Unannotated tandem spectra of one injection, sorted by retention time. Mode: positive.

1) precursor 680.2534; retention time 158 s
[292.8784; 3 | 337.1024; 56 | 337.2615; 3 | 338.1071; 17 | 339.2155; 3 | 340.1229; 2 | 357.0259; 4 | 365.1346; 100 | 365.9435; 4 | 366.0781; 2 | 366.1387; 35 | 366.1897; 3 | 367.1372; 3 | 406.9539; 3 | 469.0413; 3 | 472.2256; 2 | 487.7422; 3 | 501.9532; 3 | 542.8445; 3 | 543.8622; 2 | 549.2164; 3 | 584.0811; 2 | 584.9704; 2 | 593.9142; 3 | 677.2117; 2]

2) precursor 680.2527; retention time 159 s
[337.1055; 51 | 338.1135; 4 | 339.0995; 5 | 342.8466; 3 | 356.9792; 2 | 362.8951; 3 | 365.1347; 100 | 366.1361; 22 | 411.3718; 2 | 435.2390; 2 | 435.8197; 3 | 446.7489; 2 | 467.2453; 2 | 497.0697; 2 | 518.3708; 2 | 542.9002; 2 | 568.7086; 3 | 631.2242; 2 | 636.8862; 2]

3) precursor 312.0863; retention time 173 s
[105.0335; 100 | 149.0589; 93 | 182.0597; 18 | 199.0948; 5 | 207.0664; 12 | 209.0353; 4 | 210.0550; 19 | 215.0224; 6 | 216.0118; 5 | 219.9817; 6 | 230.1382; 5 | 231.9834; 4 | 238.9472; 4 | 250.9445; 8 | 252.8778; 5 | 254.0419; 13 | 254.9341; 5 | 255.0539; 8 | 274.9017; 4]

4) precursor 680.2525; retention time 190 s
[337.1031; 46 | 337.1514; 3 | 338.1077; 10 | 339.1010; 1 | 365.0699; 1 | 365.1351; 100 | 365.2263; 2 | 366.1357; 16 | 367.1442; 2 | 389.1773; 1 | 451.0391; 1 | 507.0772; 1 | 543.9219; 2 | 545.7867; 1 | 571.9846; 2 | 574.8472; 1 | 582.9000; 2 | 582.9889; 1 | 627.3655; 2 | 662.9328; 2]

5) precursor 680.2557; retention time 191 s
[122.0029; 1 | 243.0939; 2 | 337.1032; 56 | 338.1078; 12 | 339.1098; 2 | 356.0937; 1 | 365.0624; 2 | 365.1354; 100 | 365.2150; 2 | 366.1359; 20 | 367.1422; 4 | 368.1522; 2 | 373.0580; 1 | 386.9564; 2 | 393.0631; 2 | 420.8022; 1 | 427.8962; 2 | 469.0511; 2 | 487.0852; 2 | 509.8907; 1 | 519.9340; 1 | 571.5184; 1 | 571.7464; 1 | 636.6667; 2]

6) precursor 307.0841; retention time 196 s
[93.0333; 6 | 96.0658; 6 | 105.0346; 4 | 120.0447; 4 | 122.0903; 3 | 123.0825; 6 | 124.0886; 16 | 125.0919; 3 | 138.9930; 3 | 154.0448; 3 | 155.0677; 3 | 165.0496; 3 | 167.0701; 3 | 181.0402; 4 | 181.0841; 3 | 182.0600; 39 | 186.0289; 6 | 194.0632; 4 | 204.0428; 6 | 210.0533; 46 | 210.0892; 55 | 210.1399; 4 | 213.1126; 6 | 216.0666; 4 | 236.0681; 4 | 238.0856; 100 | 241.1095; 14 | 282.0756; 8]

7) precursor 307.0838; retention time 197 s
[93.0357; 7 | 93.0720; 11 | 95.0627; 7 | 105.0319; 8 | 122.0684; 9 | 123.0707; 7 | 123.0868; 13 | 124.0871; 24 | 125.0787; 9 | 137.0419; 7 | 138.0218; 8 | 141.0560; 8 | 178.0163; 8 | 182.0594; 19 | 185.0563; 10 | 194.0643; 9 | 210.0538; 94 | 210.0923; 16 | 210.1208; 16 | 212.8814; 9 | 213.1133; 16 | 215.0218; 20 | 225.0237; 7 | 233.9123; 8 | 234.8687; 8 | 238.0863; 100 | 259.8651; 10 | 282.0734; 14]

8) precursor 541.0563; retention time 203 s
[92.0482; 3 | 95.0378; 1 | 108.0443; 12 | 116.0285; 2 | 156.0109; 100 | 157.0132; 7 | 158.0083; 6 | 271.0305; 71 | 271.1159; 1 | 272.0306; 6 | 273.0242; 6 | 274.0269; 1 | 312.9578; 1 | 363.0339; 1 | 395.9565; 1 | 472.9279; 1]

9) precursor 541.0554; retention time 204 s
[96.0494; 6 | 105.0304; 6 | 108.0410; 12 | 135.0120; 7 | 149.0558; 10 | 156.0104; 100 | 157.0088; 7 | 269.1270; 6 | 270.0382; 4 | 271.0293; 54 | 272.0492; 6 | 273.0237; 7 | 289.0690; 5 | 292.9487; 4 | 298.9533; 4 | 342.9561; 4 | 355.0883; 5 | 371.0373; 5 | 386.8170; 5 | 388.8990; 6 | 404.8715; 4 | 416.9847; 6 | 433.4738; 6 | 469.0442; 7 | 474.1886; 5 | 486.0331; 5 | 488.8788; 4 | 525.8727; 4]

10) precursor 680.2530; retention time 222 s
[105.0367; 1 | 255.1133; 1 | 313.1028; 1 | 328.9859; 2 | 336.8525; 1 | 337.0580; 1 | 337.1041; 45 | 338.1050; 7 | 339.1104; 2 | 356.1206; 1 | 365.1348; 100 | 366.1374; 20 | 367.1376; 2 | 369.1550; 2 | 370.7864; 1 | 390.0195; 1 | 420.7707; 1 | 439.1358; 1 | 472.9363; 1 | 495.8221; 1 | 512.9005; 1 | 513.9136; 1 | 517.9178; 2 | 524.1884; 2 | 543.0157; 1 | 555.6763; 1 | 622.0980; 1 | 670.4156; 1]

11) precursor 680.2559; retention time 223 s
[105.0303; 2 | 133.1474; 1 | 142.0523; 1 | 158.0484; 2 | 181.0408; 2 | 243.0920; 1 | 313.2027; 1 | 337.1039; 43 | 338.1089; 9 | 339.1068; 2 | 341.1806; 1 | 365.1356; 100 | 366.1400; 20 | 366.2180; 1 | 366.2460; 2 | 366.9533; 1 | 367.0453; 1 | 367.1378; 2 | 368.1413; 1 | 374.0655; 1 | 414.8936; 1 | 418.8866; 1 | 451.0343; 1 | 530.9575; 1 | 534.9106; 1 | 554.9924; 1 | 558.9901; 1 | 650.9520; 1]

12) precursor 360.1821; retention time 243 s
[105.0337; 100 | 106.0372; 22 | 112.9201; 3 | 139.0080; 3 | 142.9972; 3 | 149.0145; 4 | 152.0272; 3 | 163.0731; 54 | 164.0735; 3 | 165.0910; 3 | 177.0634; 5 | 192.8730; 3 | 201.9113; 3 | 205.0449; 3 | 232.9264; 3 | 235.1390; 4 | 245.0683; 3 | 248.9965; 3 | 266.9274; 4 | 301.0334; 3 | 306.2315; 3 | 308.2547; 3 | 316.1082; 4 | 317.1159; 3 | 331.2094; 3 | 333.2316; 3 | 354.2371; 3 | 355.1061; 3]

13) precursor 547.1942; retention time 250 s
[120.0940; 4 | 149.0585; 7 | 163.0657; 8 | 206.1322; 5 | 232.9268; 6 | 233.0775; 20 | 290.0038; 5 | 291.0934; 6 | 300.8305; 5 | 303.1098; 5 | 311.2558; 5 | 319.1868; 5 | 335.1778; 6 | 337.1041; 100 | 338.1072; 16 | 360.1347; 7 | 365.1313; 6 | 365.3065; 8 | 368.9567; 5 | 371.0903; 6 | 392.1869; 5 | 406.9315; 6 | 407.0660; 6 | 426.4714; 6 | 430.8222; 5 | 470.9818; 8 | 482.9175; 5 | 504.8065; 5]

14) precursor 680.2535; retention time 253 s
[153.0872; 1 | 163.0610; 1 | 219.1228; 1 | 255.0687; 1 | 306.9723; 1 | 325.0050; 1 | 337.1031; 48 | 338.1078; 14 | 339.1132; 4 | 365.1359; 100 | 366.0779; 3 | 366.1364; 22 | 367.1367; 3 | 368.1519; 1 | 369.2973; 1 | 403.9446; 2 | 443.9693; 2 | 464.1494; 2 | 470.0511; 2 | 493.9012; 1 | 509.8443; 1 | 518.8274; 2 | 548.8688; 2 | 578.7113; 1 | 608.8298; 1 | 612.9228; 1 | 656.2073; 1 | 660.9950; 1]

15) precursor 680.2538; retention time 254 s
[105.0355; 3 | 262.8960; 3 | 335.1814; 3 | 337.1036; 60 | 338.1029; 10 | 339.1073; 2 | 364.2189; 2 | 365.1331; 100 | 366.1371; 24 | 367.1453; 5 | 399.0949; 3 | 408.0191; 1 | 430.7771; 2 | 469.0585; 2 | 480.8533; 2 | 481.0232; 2 | 481.9027; 2 | 490.8335; 2 | 634.5851; 2 | 636.8362; 3]

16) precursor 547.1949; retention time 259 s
[181.9814; 5 | 233.0769; 26 | 235.1139; 6 | 240.8875; 7 | 261.1129; 5 | 337.1036; 100 | 338.1081; 30 | 339.1256; 5 | 340.9931; 4 | 352.8640; 6 | 354.9918; 5 | 355.0998; 5 | 360.8824; 6 | 361.9759; 7 | 386.7178; 7 | 402.8145; 6 | 410.8068; 7 | 418.7937; 5 | 419.8873; 6 | 449.3071; 12 | 453.8442; 5 | 470.0219; 5 | 479.0234; 5 | 500.5871; 4]

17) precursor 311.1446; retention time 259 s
[92.0496; 5 | 105.0323; 2 | 108.0444; 39 | 109.0486; 4 | 110.0591; 3 | 126.0648; 2 | 127.0466; 3 | 149.0623; 2 | 154.0621; 8 | 155.0679; 8 | 156.0112; 48 | 156.0767; 100 | 157.0102; 3 | 157.0475; 3 | 157.0823; 5 | 158.0533; 3 | 158.0926; 2 | 173.0584; 9 | 174.0619; 3 | 192.8826; 1 | 218.0240; 13 | 219.0307; 1 | 230.0805; 4 | 236.0344; 5 | 245.1028; 20 | 246.1058; 6 | 247.1032; 2 | 309.1319; 2]

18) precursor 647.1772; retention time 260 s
[149.0599; 2 | 163.0740; 1 | 330.1315; 1 | 333.0619; 72 | 334.0626; 11 | 335.0576; 4 | 336.0557; 1 | 336.0862; 1 | 337.0161; 1 | 337.1032; 100 | 338.1055; 8 | 340.1069; 1 | 366.1249; 1 | 386.0420; 1 | 387.8554; 1 | 412.8651; 1]

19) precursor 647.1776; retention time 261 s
[149.0593; 6 | 220.9345; 1 | 333.0611; 67 | 334.0648; 9 | 335.0594; 7 | 337.1032; 100 | 338.1073; 13]

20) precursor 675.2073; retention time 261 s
[163.0739; 9 | 164.0755; 2 | 241.0044; 2 | 243.0950; 5 | 311.0783; 2 | 329.0640; 2 | 333.0616; 32 | 334.0651; 6 | 335.0541; 6 | 337.0470; 2 | 337.1005; 22 | 338.0984; 2 | 343.9679; 1 | 365.1365; 100 | 366.1394; 17 | 367.1397; 3 | 373.0840; 2 | 383.1462; 2 | 387.0394; 2 | 410.0968; 2 | 471.0084; 2 | 506.9309; 1 | 569.0881; 2 | 578.0098; 2 | 586.9705; 1 | 589.9720; 1 | 626.9310; 2 | 667.8557; 2]

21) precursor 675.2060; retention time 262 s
[149.0526; 3 | 163.0729; 7 | 207.0546; 3 | 233.0763; 4 | 269.1315; 3 | 300.8339; 3 | 311.0855; 3 | 332.1493; 4 | 333.0646; 11 | 334.0521; 3 | 335.0679; 4 | 337.1032; 26 | 339.1155; 5 | 365.1331; 100 | 365.2139; 4 | 366.1303; 9 | 367.1397; 3 | 373.0702; 3 | 385.0448; 3 | 391.1404; 3 | 433.9785; 3 | 444.9696; 3 | 466.7608; 4 | 497.2099; 3 | 508.9482; 5 | 540.5182; 4 | 602.2997; 3]

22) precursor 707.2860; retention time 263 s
[283.0681; 6 | 332.3689; 7 | 337.1058; 21 | 339.7185; 7 | 365.1338; 100 | 366.1378; 36 | 367.1328; 6 | 384.0833; 6 | 384.9971; 8 | 408.8709; 7 | 467.0347; 5 | 476.7601; 6 | 523.1085; 9 | 531.7762; 9 | 544.7249; 7 | 553.0204; 7 | 603.8124; 7 | 628.8650; 7 | 646.8501; 5 | 649.8337; 6 | 656.4633; 9 | 684.8795; 9 | 704.7313; 6]

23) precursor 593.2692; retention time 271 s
[120.0760; 10 | 149.0565; 7 | 164.9194; 7 | 269.1058; 8 | 279.1620; 11 | 291.9101; 10 | 314.8752; 9 | 337.0612; 8 | 337.1039; 100 | 338.1039; 23 | 338.9152; 8 | 339.0942; 9 | 344.0586; 6 | 365.1304; 19 | 366.1451; 8 | 371.8676; 7 | 373.0626; 8 | 390.1451; 8 | 412.8449; 8 | 446.8407; 8 | 479.0569; 7 | 490.9305; 10 | 494.6923; 9 | 494.8287; 7 | 511.7361; 7 | 530.5426; 11 | 541.9514; 6 | 589.3533; 10]

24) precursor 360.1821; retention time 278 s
[105.0333; 100 | 106.0371; 12 | 113.0576; 7 | 123.0801; 6 | 134.9379; 4 | 137.0611; 7 | 151.9913; 5 | 163.0760; 74 | 164.0783; 6 | 180.0700; 6 | 209.1034; 9 | 217.0933; 7 | 255.0863; 6 | 270.9775; 5 | 286.8946; 9 | 305.1391; 6 | 308.2490; 5 | 313.2211; 8 | 323.2568; 8 | 331.2115; 8 | 341.2539; 5 | 357.2358; 6]

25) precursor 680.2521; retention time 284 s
[127.0741; 2 | 171.0984; 2 | 195.0641; 2 | 243.1046; 3 | 261.1460; 2 | 279.1511; 2 | 311.1143; 2 | 324.8551; 1 | 337.1038; 51 | 337.1979; 1 | 338.1083; 7 | 338.2365; 2 | 339.2078; 2 | 359.0815; 1 | 365.1346; 100 | 365.2403; 2 | 366.1355; 31 | 367.1414; 5 | 407.0663; 1 | 517.7067; 2 | 532.6648; 2 | 580.4916; 1 | 584.7407; 2 | 616.3559; 2 | 624.8292; 1 | 629.7014; 1 | 630.0944; 2 | 667.6261; 2]

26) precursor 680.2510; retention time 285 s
[133.0894; 2 | 195.1182; 1 | 251.1569; 2 | 254.8194; 2 | 264.1324; 2 | 313.1477; 1 | 321.8697; 1 | 322.9369; 1 | 337.1036; 45 | 338.1058; 21 | 339.1137; 3 | 340.1324; 2 | 342.8232; 2 | 355.1044; 2 | 364.9869; 2 | 365.1353; 100 | 366.1382; 17 | 367.1376; 4 | 395.0139; 1 | 402.7798; 1 | 493.1042; 1 | 532.0441; 1 | 534.0907; 1 | 560.8431; 1 | 562.1439; 1 | 590.7408; 1 | 625.0794; 1 | 675.7410; 1]

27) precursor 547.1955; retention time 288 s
[133.9996; 7 | 164.9253; 6 | 230.8811; 7 | 233.0384; 8 | 233.0756; 24 | 235.1323; 7 | 254.9852; 10 | 265.1838; 6 | 295.1930; 6 | 302.8438; 7 | 311.2540; 6 | 320.1824; 7 | 322.8483; 7 | 337.1017; 100 | 337.1872; 7 | 338.1139; 25 | 340.1227; 8 | 366.8566; 6 | 378.3573; 9 | 392.0607; 9 | 401.1038; 10 | 416.7597; 7 | 428.7864; 7 | 439.0040; 8 | 446.9949; 10 | 455.1979; 7 | 467.1176; 6 | 467.1638; 8]

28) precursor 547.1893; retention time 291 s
[149.0602; 4 | 164.9201; 6 | 197.0135; 5 | 197.1552; 5 | 233.0811; 20 | 234.0736; 5 | 253.0926; 5 | 261.1052; 4 | 277.1465; 6 | 290.9128; 5 | 337.0678; 9 | 337.1029; 100 | 337.1587; 10 | 338.1057; 32 | 345.3611; 5 | 365.1694; 4 | 372.9870; 4 | 376.9723; 4 | 417.0857; 4 | 422.0338; 5 | 432.7567; 4 | 436.8887; 4 | 447.1336; 5 | 471.8359; 5 | 486.1620; 4 | 544.2479; 4 | 544.9949; 4]

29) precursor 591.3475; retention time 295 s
[56.0092; 1 | 105.0695; 5 | 117.0709; 6 | 155.0885; 2 | 191.0870; 1 | 192.0848; 1 | 205.0990; 1 | 233.1294; 19 | 234.1331; 6 | 234.1803; 1 | 278.1891; 100 | 278.2566; 2 | 278.2875; 1 | 279.1926; 20 | 285.0208; 1 | 337.1041; 2]

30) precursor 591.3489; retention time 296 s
[91.0525; 1 | 105.0688; 2 | 117.0702; 2 | 191.0856; 3 | 233.1313; 16 | 234.1339; 5 | 278.1890; 100 | 279.1924; 19 | 280.1964; 2]

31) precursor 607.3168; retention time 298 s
[163.0744; 7 | 232.1190; 7 | 233.1077; 7 | 273.0524; 6 | 278.1877; 100 | 279.1677; 6 | 279.1877; 9 | 291.0758; 7 | 293.1744; 12 | 295.1534; 9 | 302.8650; 8 | 337.1081; 11 | 337.1293; 10 | 338.1001; 6 | 348.8596; 7 | 365.1399; 7 | 366.9102; 6 | 367.1722; 5 | 371.0687; 6 | 386.9448; 6 | 393.0078; 8 | 397.0377; 8 | 445.7997; 7 | 468.7903; 8 | 469.9653; 7 | 487.0651; 7 | 508.1065; 9 | 565.1075; 6]

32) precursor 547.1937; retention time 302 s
[164.9212; 12 | 194.0849; 10 | 214.9678; 6 | 221.0394; 6 | 233.0770; 26 | 236.0820; 7 | 261.0674; 5 | 261.1033; 7 | 274.8572; 9 | 276.9344; 6 | 277.0717; 7 | 278.1832; 10 | 300.9113; 12 | 332.9567; 6 | 337.1046; 100 | 338.1069; 12 | 339.1024; 6 | 346.9784; 7 | 360.7872; 6 | 382.0439; 5 | 383.0812; 6 | 403.0724; 8 | 404.9045; 8 | 420.1170; 8 | 426.7847; 10 | 428.7466; 6 | 451.9450; 5 | 452.9795; 8]

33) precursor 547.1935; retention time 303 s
[149.0633; 7 | 155.1071; 7 | 164.9179; 7 | 233.0736; 8 | 278.1929; 10 | 329.0932; 6 | 337.1017; 100 | 338.1032; 25 | 374.9469; 9 | 438.8288; 7 | 444.7536; 5 | 447.0441; 5 | 450.8960; 5 | 463.8196; 5 | 487.1526; 5 | 493.7918; 5 | 500.9398; 6 | 502.9400; 6]

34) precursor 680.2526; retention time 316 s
[108.0574; 2 | 227.1638; 1 | 243.1013; 4 | 267.0811; 1 | 318.8401; 2 | 337.1044; 48 | 338.1058; 18 | 339.1076; 3 | 339.1483; 2 | 363.1675; 2 | 365.0930; 2 | 365.1345; 100 | 365.1910; 6 | 366.1391; 22 | 367.1362; 8 | 421.1384; 2 | 434.9505; 2 | 456.7491; 1 | 459.3805; 2 | 469.5573; 2 | 490.8297; 2 | 506.0679; 2 | 510.6813; 1 | 526.9325; 2 | 550.8265; 2 | 582.7471; 2 | 589.9398; 2 | 607.5479; 3]

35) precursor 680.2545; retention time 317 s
[125.0323; 1 | 233.0860; 1 | 235.1464; 2 | 243.0980; 2 | 304.8645; 1 | 335.1915; 1 | 337.1036; 62 | 338.1045; 12 | 338.2123; 2 | 339.1097; 2 | 365.1338; 100 | 366.0667; 1 | 366.1371; 21 | 367.1450; 4 | 368.1522; 2 | 385.9836; 2 | 394.2262; 1 | 399.0829; 2 | 416.8013; 1 | 432.1226; 1 | 434.0099; 1 | 463.7841; 2 | 520.6415; 1 | 532.6864; 1 | 585.0096; 1 | 603.6277; 1 | 615.0541; 1 | 656.0445; 1]

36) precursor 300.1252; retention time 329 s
[95.0824; 1 | 107.0842; 1 | 121.0972; 1 | 170.0276; 1 | 175.1502; 1 | 184.1151; 4 | 185.1157; 1 | 193.0315; 1 | 199.1537; 2 | 201.1172; 1 | 212.1068; 10 | 212.1510; 1 | 218.9817; 2 | 221.0310; 2 | 223.1369; 1 | 223.1713; 1 | 225.0726; 1 | 240.1006; 1 | 247.0866; 2 | 259.1758; 1 | 268.0963; 100 | 268.2665; 1 | 269.0989; 22 | 270.0998; 3 | 273.9288; 2 | 282.2105; 2 | 286.1078; 23 | 287.1040; 3]

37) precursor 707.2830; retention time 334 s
[222.0224; 9 | 229.1751; 6 | 243.1037; 6 | 249.1412; 5 | 301.8801; 5 | 324.8524; 5 | 326.8570; 5 | 337.1039; 22 | 346.1959; 6 | 365.1360; 100 | 366.1488; 16 | 366.1927; 7 | 371.8448; 6 | 373.0669; 6 | 377.8676; 6 | 407.0455; 5 | 426.1094; 6 | 452.8923; 7 | 471.5451; 5 | 474.8214; 6 | 530.8131; 7 | 543.0791; 6 | 560.7955; 5 | 562.8679; 6 | 564.5334; 6 | 621.9363; 6 | 671.8854; 7 | 685.7775; 5]

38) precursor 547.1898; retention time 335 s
[149.0628; 7 | 233.0755; 22 | 233.1327; 5 | 284.9581; 5 | 290.9305; 6 | 337.1032; 100 | 338.1065; 36 | 339.1097; 6 | 376.0604; 4 | 388.8134; 7 | 394.9003; 5 | 397.7752; 5 | 407.0545; 9 | 430.7867; 5 | 466.9758; 7 | 478.0159; 5 | 504.7415; 6 | 519.0646; 6]

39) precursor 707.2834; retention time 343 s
[149.0429; 7 | 169.0859; 6 | 204.0878; 7 | 235.9099; 9 | 313.2343; 9 | 325.1741; 8 | 337.1027; 11 | 338.1068; 7 | 338.8499; 5 | 365.1346; 100 | 365.2262; 5 | 365.7469; 5 | 366.1299; 17 | 366.8802; 5 | 367.1423; 7 | 368.8475; 6 | 390.7388; 5 | 390.9295; 7 | 401.3011; 6 | 474.0972; 6 | 495.2290; 6 | 501.0501; 6 | 502.7372; 6 | 514.7342; 5 | 534.8181; 7 | 592.7139; 6 | 645.9532; 6 | 684.7524; 5]

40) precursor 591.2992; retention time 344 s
[165.0878; 6 | 197.0142; 5 | 236.8629; 7 | 275.1626; 10 | 277.1758; 100 | 278.1797; 15 | 296.8599; 5 | 319.1758; 5 | 337.1027; 45 | 338.1068; 26 | 355.0900; 5 | 365.1388; 5 | 391.0823; 6 | 399.0709; 10 | 402.1122; 6 | 403.0925; 5 | 411.1945; 5 | 412.8366; 5 | 414.7439; 5 | 432.9517; 7 | 450.2964; 7 | 451.0792; 5 | 455.7672; 5 | 469.1156; 5 | 496.7355; 5 | 509.4965; 5 | 533.0096; 7 | 563.1690; 6]

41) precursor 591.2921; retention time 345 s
[163.0788; 3 | 275.1560; 4 | 276.1612; 3 | 277.1766; 100 | 277.2611; 3 | 278.1795; 19 | 279.1752; 3 | 280.1974; 5 | 314.8670; 3 | 317.1407; 5 | 335.1525; 3 | 337.0994; 12 | 338.1077; 6 | 365.1350; 6 | 389.0492; 3 | 424.5111; 5 | 428.9564; 3 | 444.8135; 3 | 454.7036; 3 | 459.0319; 2 | 463.7999; 3 | 484.8430; 3 | 492.0415; 3 | 496.9017; 2 | 502.8333; 3 | 550.6949; 2 | 554.9941; 3 | 581.0571; 3]

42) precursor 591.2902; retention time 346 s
[126.9994; 3 | 192.1415; 3 | 239.0860; 4 | 248.0969; 4 | 248.1346; 4 | 248.9260; 5 | 250.1388; 4 | 275.1580; 3 | 277.1070; 3 | 277.1766; 100 | 277.3105; 5 | 278.1782; 16 | 279.1667; 3 | 280.1867; 3 | 291.0317; 4 | 305.0992; 3 | 313.8154; 5 | 337.1031; 33 | 337.2680; 5 | 338.1157; 11 | 338.8609; 3 | 362.8036; 4 | 365.1393; 7 | 428.9843; 3 | 430.7254; 3 | 478.9249; 4 | 480.0652; 3 | 491.0332; 7]

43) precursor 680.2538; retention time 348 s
[123.0339; 2 | 125.0300; 2 | 243.0965; 4 | 337.1026; 52 | 338.1054; 11 | 350.2553; 2 | 358.9598; 2 | 363.2274; 1 | 365.1347; 100 | 366.1387; 22 | 367.1399; 3 | 368.1506; 1 | 380.3148; 1 | 486.8104; 1 | 488.8972; 1 | 515.0594; 1 | 520.8204; 2 | 537.7339; 1 | 539.0026; 1 | 539.4970; 1 | 551.6743; 1 | 554.8907; 1 | 555.8844; 1 | 594.7552; 1 | 604.2668; 1 | 639.0714; 1 | 660.6544; 1 | 665.6704; 1]

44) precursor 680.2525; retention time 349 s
[115.0345; 2 | 164.9241; 2 | 165.0821; 1 | 222.2069; 2 | 318.8454; 1 | 332.8171; 1 | 337.1038; 42 | 338.1035; 12 | 339.1102; 2 | 364.9930; 1 | 365.1336; 100 | 365.1934; 2 | 366.1382; 27 | 367.1404; 3 | 368.1580; 1 | 371.9130; 1 | 374.9987; 1 | 474.7707; 1 | 496.7133; 1 | 501.7647; 1 | 514.7679; 2 | 597.0333; 1 | 614.7416; 1 | 617.0294; 1 | 619.0283; 1 | 662.6913; 2]

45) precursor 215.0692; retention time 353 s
[82.0144; 14 | 84.9951; 7 | 105.0335; 23 | 116.0014; 7 | 116.9959; 8 | 126.0863; 9 | 136.0562; 9 | 142.0724; 8 | 152.0263; 11 | 156.0806; 10 | 157.0807; 8 | 160.9899; 10 | 165.9946; 7 | 168.0745; 8 | 171.0421; 13 | 175.0263; 7 | 179.0011; 13 | 180.0808; 14 | 182.0977; 11 | 184.0759; 11 | 184.1097; 92 | 185.1167; 9 | 190.9504; 8 | 196.1124; 32 | 212.1090; 100 | 213.1110; 12]

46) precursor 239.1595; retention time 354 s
[105.0322; 12 | 138.0433; 13 | 156.0803; 12 | 166.0598; 11 | 169.0652; 10 | 183.1046; 12 | 184.1111; 100 | 184.1385; 12 | 185.1150; 13 | 185.1864; 12 | 203.0464; 10 | 212.1084; 75]

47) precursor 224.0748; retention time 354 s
[70.9432; 6 | 81.0427; 6 | 101.0627; 6 | 134.0121; 6 | 139.0290; 6 | 140.0217; 5 | 147.0383; 7 | 152.0253; 18 | 156.0766; 5 | 173.0408; 6 | 178.0655; 6 | 184.1109; 100 | 185.1163; 10 | 190.0431; 6 | 196.0896; 5 | 196.1131; 15 | 199.0485; 12 | 200.1086; 6 | 212.1058; 69 | 213.1084; 14]

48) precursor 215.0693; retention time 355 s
[84.9961; 4 | 95.0460; 2 | 97.9877; 3 | 100.0457; 3 | 103.0037; 3 | 104.9141; 2 | 110.1016; 3 | 121.0180; 3 | 129.0725; 2 | 136.0443; 7 | 139.0267; 6 | 156.0790; 3 | 157.0913; 3 | 160.9905; 5 | 168.0792; 4 | 169.0863; 2 | 171.9879; 3 | 172.9379; 3 | 183.1035; 5 | 184.1126; 100 | 185.1157; 22 | 186.1199; 5 | 190.0484; 4 | 196.1124; 3 | 197.0225; 4 | 197.1033; 3 | 212.1057; 96 | 213.1084; 9]

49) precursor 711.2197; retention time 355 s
[336.1197; 4 | 370.0553; 2 | 388.0702; 2 | 398.0892; 51 | 399.0926; 8 | 400.0939; 2 | 416.1000; 100 | 417.1024; 20 | 418.1049; 4 | 420.0966; 1 | 434.1083; 2 | 711.2182; 2]

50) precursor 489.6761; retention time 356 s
[268.0958; 2 | 305.0783; 1 | 314.0848; 3 | 319.0949; 5 | 328.1003; 15 | 329.1003; 1 | 333.1104; 47 | 333.2367; 1 | 334.1140; 4 | 342.1161; 100 | 343.1202; 8 | 344.1121; 2 | 489.6758; 32]

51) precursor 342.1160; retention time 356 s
[105.0326; 4 | 212.1062; 5 | 242.1152; 3 | 258.0803; 5 | 268.0961; 100 | 269.0991; 13 | 270.0986; 3 | 276.0881; 8 | 280.0613; 4 | 286.1055; 25 | 287.1105; 4 | 294.0998; 12 | 295.0996; 3 | 298.0732; 7 | 305.0796; 12 | 314.0853; 30 | 315.0881; 3 | 316.0829; 14 | 317.0857; 3 | 319.0950; 20 | 324.0546; 3 | 328.0988; 32 | 329.1039; 5 | 333.1100; 19 | 333.2483; 2 | 334.0963; 23 | 335.0969; 4 | 342.1169; 25]

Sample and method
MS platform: maXis
Study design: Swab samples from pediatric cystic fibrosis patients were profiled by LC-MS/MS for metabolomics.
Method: maXis LC-MS/MS
Run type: pooled QC
Title: Pediatric CF samples
